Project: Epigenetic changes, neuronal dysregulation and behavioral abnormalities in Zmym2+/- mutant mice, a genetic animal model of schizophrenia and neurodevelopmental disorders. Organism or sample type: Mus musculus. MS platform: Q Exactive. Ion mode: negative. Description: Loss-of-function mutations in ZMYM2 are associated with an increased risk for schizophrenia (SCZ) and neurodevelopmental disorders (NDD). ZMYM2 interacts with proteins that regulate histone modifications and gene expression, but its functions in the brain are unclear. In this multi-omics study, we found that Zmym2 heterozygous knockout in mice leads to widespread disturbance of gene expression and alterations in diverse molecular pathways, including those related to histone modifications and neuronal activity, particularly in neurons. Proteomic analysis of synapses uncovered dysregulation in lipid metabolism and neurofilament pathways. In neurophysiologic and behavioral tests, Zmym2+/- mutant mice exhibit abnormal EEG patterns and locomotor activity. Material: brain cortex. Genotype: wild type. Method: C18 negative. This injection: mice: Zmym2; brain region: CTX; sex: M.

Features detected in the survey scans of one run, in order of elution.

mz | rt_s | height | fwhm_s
429.081 | 58 | 5.8e5 | 1
309.964 | 58 | 4.4e5 | 3
342.044 | 58 | 4.3e5 | 4
582.989 | 58 | 4.2e5 | 1
288.940 | 58 | 4.1e5 | 2
224.023 | 58 | 3.8e5 | 4
426.022 | 58 | 3.7e5 | 7
418.028 | 58 | 3.5e5 | 3
402.942 | 58 | 3.4e5 | 4
491.091 | 58 | 3.2e5 | 2
495.063 | 58 | 2.9e5 | 2
325.065 | 58 | 1.9e6 | 4
293.990 | 58 | 1.8e6 | 3
360.970 | 58 | 1.1e6 | 4
201.802 | 58 | 6.3e5 | 1
500.113 | 58 | 5.3e5 | 2
491.029 | 58 | 5.3e5 | 2
279.907 | 58 | 4.0e5 | 3
160.842 | 58 | 3.8e5 | 2
162.839 | 58 | 3.8e5 | 2
341.907 | 58 | 3.6e5 | 6
310.969 | 58 | 3.0e5 | 3
283.068 | 58 | 2.9e5 | 2
286.056 | 59 | 5.1e5 | 3
610.112 | 59 | 3.5e5 | 4
432.125 | 59 | 3.3e5 | 3
336.878 | 59 | 3.1e5 | 3
476.092 | 59 | 7.0e5 | 3
315.981 | 59 | 5.2e5 | 4
178.018 | 59 | 5.1e5 | 3
404.944 | 59 | 4.8e5 | 5
286.018 | 59 | 4.7e5 | 2
726.032 | 59 | 3.1e5 | 2
196.022 | 59 | 5.9e5 | 3
216.909 | 59 | 3.3e5 | 2
218.067 | 59 | 3.2e5 | 4
273.966 | 59 | 3.2e5 | 3
406.948 | 60 | 3.3e5 | 4
205.035 | 60 | 1.3e6 | 4
71.013 | 60 | 7.7e5 | 4
208.983 | 60 | 9.3e5 | 2
231.931 | 60 | 6.1e5 | 2
365.135 | 60 | 5.5e5 | 4
221.030 | 60 | 5.0e5 | 4
307.034 | 60 | 3.0e5 | 2
117.019 | 60 | 1.3e6 | 4
201.038 | 60 | 8.4e5 | 2
161.045 | 61 | 1.6e6 | 3
662.156 | 61 | 1.5e6 | 5
316.080 | 61 | 9.6e5 | 3
146.983 | 61 | 7.0e5 | 3
129.019 | 61 | 1.0e6 | 5
103.040 | 61 | 9.5e5 | 4
382.100 | 61 | 1.4e6 | 4
202.072 | 61 | 5.1e5 | 3
175.024 | 61 | 4.8e5 | 4
145.050 | 61 | 3.8e5 | 3
254.080 | 61 | 3.8e5 | 2
276.062 | 61 | 3.7e5 | 2
210.008 | 61 | 3.3e5 | 5
203.082 | 62 | 1.7e6 | 3
94.925 | 63 | 5.0e5 | 4
160.842 | 63 | 3.0e5 | 4
197.808 | 63 | 2.1e6 | 3
195.811 | 63 | 1.8e6 | 3
134.895 | 63 | 1.6e6 | 6
154.928 | 63 | 1.0e6 | 5
140.986 | 63 | 7.5e5 | 5
92.928 | 63 | 6.8e5 | 4
125.873 | 63 | 4.5e5 | 4
156.925 | 63 | 3.6e5 | 5
162.839 | 63 | 3.0e5 | 4
259.130 | 63 | 3.5e5 | 5
255.822 | 64 | 4.3e5 | 4
257.819 | 64 | 4.0e5 | 4
164.927 | 64 | 3.6e5 | 8
119.947 | 65 | 4.0e5 | 6
164.957 | 67 | 4.9e5 | 14
604.069 | 67 | 7.6e5 | 10
588.074 | 67 | 5.5e5 | 10
122.976 | 68 | 7.3e5 | 9
357.089 | 69 | 2.2e6 | 6
628.055 | 70 | 9.0e5 | 11
302.533 | 70 | 7.4e5 | 11
535.036 | 70 | 3.3e5 | 10
368.999 | 71 | 8.9e5 | 17
399.009 | 71 | 6.1e5 | 16
391.900 | 71 | 3.0e5 | 17
181.050 | 72 | 1.1e6 | 5
88.988 | 72 | 1.1e6 | 2
360.970 | 73 | 1.5e6 | 19
140.986 | 73 | 7.1e5 | 3
336.973 | 73 | 3.2e5 | 39
238.891 | 74 | 3.5e5 | 41
88.988 | 75 | 1.0e6 | 21
140.986 | 76 | 7.8e5 | 4
122.976 | 76 | 7.1e5 | 3
784.150 | 77 | 4.7e5 | 9
78.959 | 78 | 2.5e6 | 3
117.056 | 81 | 1.1e6 | 5
